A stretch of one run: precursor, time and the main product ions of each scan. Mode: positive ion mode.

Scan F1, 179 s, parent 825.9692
DOMINANT (over 50%) | 160.9625,235.0920,337.8970,357.9008,433.9458,540.1854,557.6510,559.9490,586.7565,738.9727

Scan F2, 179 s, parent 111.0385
DOMINANT (over 50%) | 87.0046,97.0289,99.0137
MAJOR (15 to 50%) | 75.0267,88.0229,91.0286,97.0054,98.9654,102.0345,105.0098

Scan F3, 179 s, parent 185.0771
DOMINANT (over 50%) | 133.9787,143.9988,145.0743,152.0499,163.9703,180.0183,183.0584,185.0764
MAJOR (15 to 50%) | 154.0691,167.9913

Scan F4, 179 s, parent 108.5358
DOMINANT (over 50%) | 98.5115
MAJOR (15 to 50%) | 87.0019,96.0075,97.5152,106.5330
MINOR (4 to 15%) | 98.6295

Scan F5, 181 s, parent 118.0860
DOMINANT (over 50%) | 118.0845
MAJOR (15 to 50%) | 78.0125,96.0114,101.1309,102.9119

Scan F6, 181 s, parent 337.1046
DOMINANT (over 50%) | 298.8644,299.1360,299.3733,316.1715,337.1085
MAJOR (15 to 50%) | 291.1207,296.1282,297.0012,315.1489,335.0674

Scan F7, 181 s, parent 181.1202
DOMINANT (over 50%) | 113.9652,181.1197
MAJOR (15 to 50%) | 84.9576,97.9712,107.0508,139.0410,140.9497,156.1365,162.0068,163.1338

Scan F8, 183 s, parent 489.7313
DOMINANT (over 50%) | 144.0775,401.2568,401.7631,403.1949,403.7341,407.9029,431.0643,443.6905
MAJOR (15 to 50%) | 233.0725,439.1712

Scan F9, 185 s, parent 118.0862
DOMINANT (over 50%) | 118.0856
MINOR (4 to 15%) | 107.1577

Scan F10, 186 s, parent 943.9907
DOMINANT (over 50%) | 943.9990
MAJOR (15 to 50%) | 227.9656,339.0932,401.0064,714.0468,760.3639,820.6628
MINOR (4 to 15%) | 508.0847,654.7055,747.5906

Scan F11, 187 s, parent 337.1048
DOMINANT (over 50%) | 337.1025
MAJOR (15 to 50%) | 131.0723,221.1320,230.0655,233.1272,253.0783,254.0279,265.1642,294.2292,319.2884

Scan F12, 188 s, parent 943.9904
DOMINANT (over 50%) | 943.9944
MAJOR (15 to 50%) | 115.9924,390.9585,397.1819,455.7645,498.0700,685.5396,716.4605,748.2592,783.8956

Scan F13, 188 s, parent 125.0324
DOMINANT (over 50%) | 106.9397,107.0878,125.0333

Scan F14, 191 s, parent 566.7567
DOMINANT (over 50%) | 472.2545,472.7536,520.2256
MAJOR (15 to 50%) | 210.1157,467.2947,467.8011,468.3008,469.7809,470.3081,470.7739

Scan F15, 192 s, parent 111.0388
DOMINANT (over 50%) | 77.9966,87.0052,88.0210,90.0129,91.0248,96.0113,98.0282,99.0097,100.0322,109.0365

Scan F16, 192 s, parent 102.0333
DOMINANT (over 50%) | 88.0235
MAJOR (15 to 50%) | 79.0185,91.0286,97.0273
MINOR (4 to 15%) | 91.9737,97.0426

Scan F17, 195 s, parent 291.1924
DOMINANT (over 50%) | 113.1369,161.0610,179.0737,180.0716
MAJOR (15 to 50%) | 132.0710,157.0893,238.1470,257.1457,265.0541,275.2573

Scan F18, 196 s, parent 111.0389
DOMINANT (over 50%) | 96.0094,97.0328,102.0325

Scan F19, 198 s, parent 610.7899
DOMINANT (over 50%) | 513.8043,516.2795
MAJOR (15 to 50%) | 502.8110,511.3327,514.3000,516.7855,517.2972,517.3140,562.2664,564.2473

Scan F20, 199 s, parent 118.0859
DOMINANT (over 50%) | 118.0867
MAJOR (15 to 50%) | 107.5161

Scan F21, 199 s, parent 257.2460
DOMINANT (over 50%) | 257.2439
MAJOR (15 to 50%) | 89.0611,109.0926,121.1004,129.0952,151.1468,175.0756,209.1229,233.1515,241.0057

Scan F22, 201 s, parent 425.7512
DOMINANT (over 50%) | 210.1187,251.2108,309.2173
MAJOR (15 to 50%) | 102.0707,133.0848,219.1204,332.2205,406.2464,406.7595,417.2514

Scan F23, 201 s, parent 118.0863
DOMINANT (over 50%) | 118.0843
MAJOR (15 to 50%) | 100.0184,115.9624

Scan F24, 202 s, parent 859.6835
DOMINANT (over 50%) | 184.1694,287.2335
MAJOR (15 to 50%) | 309.2123,573.4615,574.4598
MINOR (4 to 15%) | 288.2397,310.2139,325.2211,576.4778,595.4459

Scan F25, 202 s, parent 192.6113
DOMINANT (over 50%) | 181.1048
MAJOR (15 to 50%) | 145.0768,161.0862,171.0585,172.1016
MINOR (4 to 15%) | 111.0448,151.0368,168.9771,183.1042,189.0897

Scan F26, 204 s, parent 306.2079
DOMINANT (over 50%) | 156.9947,195.0956,239.1083,247.0957,306.2089
MAJOR (15 to 50%) | 115.0757,145.0815,177.1254,239.1359,303.1309

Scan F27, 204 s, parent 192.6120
DOMINANT (over 50%) | 172.0975,181.1029
MAJOR (15 to 50%) | 95.0825,111.0825,161.0130,162.0489,170.9467,170.9727
MINOR (4 to 15%) | 152.9583

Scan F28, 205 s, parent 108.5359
DOMINANT (over 50%) | 98.5117
MAJOR (15 to 50%) | 89.5026,96.0094
MINOR (4 to 15%) | 97.5093,98.5920,105.7650

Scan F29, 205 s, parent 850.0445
DOMINANT (over 50%) | 807.9957
MAJOR (15 to 50%) | 157.0894,234.9702,246.9207,267.0192,301.8550,324.9379,554.0049,804.3375,809.0239

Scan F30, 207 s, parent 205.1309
DOMINANT (over 50%) | 89.9639,114.8860,161.0974,169.1192,171.1391,178.1216,179.8130,181.1082,182.1048,189.0920

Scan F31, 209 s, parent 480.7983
DOMINANT (over 50%) | 89.0601,102.0666,133.0805,187.0500,232.1750,265.1600,282.9834,409.2612,449.8759,472.7821

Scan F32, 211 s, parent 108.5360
DOMINANT (over 50%) | 89.5044,98.5106
MAJOR (15 to 50%) | 97.5132
MINOR (4 to 15%) | 98.6611

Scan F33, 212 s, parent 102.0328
DOMINANT (over 50%) | 79.0175,88.0213,89.0236,99.0168
MAJOR (15 to 50%) | 79.9861,97.0281

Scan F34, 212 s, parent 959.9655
DOMINANT (over 50%) | 957.9854,959.9713
MAJOR (15 to 50%) | 223.1259,249.9758,287.9982,386.9515,445.1111,683.4174,706.5496,829.2386

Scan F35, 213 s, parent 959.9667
DOMINANT (over 50%) | 959.9697
MAJOR (15 to 50%) | 339.1663,494.0540,571.4053,701.2278,701.6174,704.6907,797.0917,812.9072,928.4686

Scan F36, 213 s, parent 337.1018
DOMINANT (over 50%) | 115.9753,315.1542,337.1059
MAJOR (15 to 50%) | 151.1271,195.1428,211.0043,243.0653,276.0470,295.9639,308.1318

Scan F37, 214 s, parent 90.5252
DOMINANT (over 50%) | 79.0183,88.0200

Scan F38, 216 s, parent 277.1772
DOMINANT (over 50%) | 277.1752
MAJOR (15 to 50%) | 105.0714,147.1168,149.0251,191.0580,197.0804,203.0839,251.0771,257.2413,260.9276

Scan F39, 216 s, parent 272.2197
DOMINANT (over 50%) | 150.0610,163.1160,169.0002,180.1703,219.1752,237.1814,238.1930,272.2204
MAJOR (15 to 50%) | 135.1202,189.0537

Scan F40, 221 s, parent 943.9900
DOMINANT (over 50%) | 943.9907
MAJOR (15 to 50%) | 181.0788,263.1609,386.9320,534.8391,551.0375,609.2396,751.4547,756.2962,779.8597

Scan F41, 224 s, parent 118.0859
DOMINANT (over 50%) | 118.0870
MINOR (4 to 15%) | 102.0545

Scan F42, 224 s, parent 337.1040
DOMINANT (over 50%) | 337.1010
MAJOR (15 to 50%) | 192.0751,223.0873,234.9336,237.0591,243.0374,254.0215,276.9958,317.1478,321.2928

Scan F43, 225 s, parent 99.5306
DOMINANT (over 50%) | 79.0183,88.0229,96.1108

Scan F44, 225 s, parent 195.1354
DOMINANT (over 50%) | 195.1347
MAJOR (15 to 50%) | 80.9473,104.0039,111.1119,116.0160,149.1322,153.0788,165.0591,179.1552
MINOR (4 to 15%) | 137.0613

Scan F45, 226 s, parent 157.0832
DOMINANT (over 50%) | 157.0838
MAJOR (15 to 50%) | 75.7430,96.4795,129.5744,144.5744,145.5776
MINOR (4 to 15%) | 82.0691,103.4592,135.7032

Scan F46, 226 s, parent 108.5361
DOMINANT (over 50%) | 87.0056
MAJOR (15 to 50%) | 86.0311,96.0056
MINOR (4 to 15%) | 100.8592

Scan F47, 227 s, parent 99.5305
DOMINANT (over 50%) | 81.0708

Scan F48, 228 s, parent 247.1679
DOMINANT (over 50%) | 229.2150,247.1663
MAJOR (15 to 50%) | 147.1143,160.1187,171.9723,183.1041,203.1434,219.1116,230.0052,231.1583

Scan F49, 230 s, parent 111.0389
DOMINANT (over 50%) | 96.0113,98.5130,100.0264
MAJOR (15 to 50%) | 89.5044,99.5299,101.2309
MINOR (4 to 15%) | 99.0129

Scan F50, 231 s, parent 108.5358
DOMINANT (over 50%) | 98.5115
MAJOR (15 to 50%) | 86.5038,88.0247,90.9509

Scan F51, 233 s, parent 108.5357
DOMINANT (over 50%) | 87.0037,98.5126
MAJOR (15 to 50%) | 97.5112,99.5298

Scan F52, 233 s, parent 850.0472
DOMINANT (over 50%) | 807.9993
MAJOR (15 to 50%) | 255.1537,256.9957,257.9463,591.9636,635.9716,655.9874,808.0791,808.9941,850.0592

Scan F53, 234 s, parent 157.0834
DOMINANT (over 50%) | 157.0828
MINOR (4 to 15%) | 101.9260,106.9910,108.9700,115.9623,116.0095,119.9566,124.0407,125.0279,143.9033

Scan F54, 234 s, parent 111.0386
DOMINANT (over 50%) | 79.0218,96.0074,99.0128
MAJOR (15 to 50%) | 89.0066,99.8851

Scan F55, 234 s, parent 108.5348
DOMINANT (over 50%) | 87.0034,98.5108
MAJOR (15 to 50%) | 87.1057,89.5043,91.1348,98.0144
MINOR (4 to 15%) | 96.2530

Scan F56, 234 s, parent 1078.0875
DOMINANT (over 50%) | 157.0848
MAJOR (15 to 50%) | 158.0836,414.2549,530.0818,539.0492,903.3203
MINOR (4 to 15%) | 160.0959,742.7222,997.9600,1011.5079

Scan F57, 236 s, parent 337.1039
DOMINANT (over 50%) | 151.0977,157.0458,203.0922,204.0936,292.1594,320.2922
MAJOR (15 to 50%) | 188.9498,255.0363,279.1372,319.2683

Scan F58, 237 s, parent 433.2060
DOMINANT (over 50%) | 299.1123
MAJOR (15 to 50%) | 164.9186,198.0304,300.1107
MINOR (4 to 15%) | 80.0572,135.0985,164.1103,171.0688,331.2247,350.1234

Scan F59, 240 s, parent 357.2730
DOMINANT (over 50%) | 254.2131
MAJOR (15 to 50%) | 163.0728,255.2164,357.2747
MINOR (4 to 15%) | 155.1741,198.1563,254.2655,255.2777,256.2220,355.2680

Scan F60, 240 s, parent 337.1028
DOMINANT (over 50%) | 337.1038
MAJOR (15 to 50%) | 117.0912,118.0807,203.0895,278.0887,285.9775,309.1377,314.1392,315.1789,335.2784

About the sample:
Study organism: Homo sapiens
Instrument: maXis
Preparation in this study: Products extracted in 50:50 ethanol/water, dried, resuspended with internal standards (fluconazole, amitriptyline); UPLC C18 column, maXis Q-TOF, positive ESI, data-dependent MS/MS, m/z 80-2000.
Material: personal beauty product
Method: UPLC-Q-TOF maXis positive mode
Study: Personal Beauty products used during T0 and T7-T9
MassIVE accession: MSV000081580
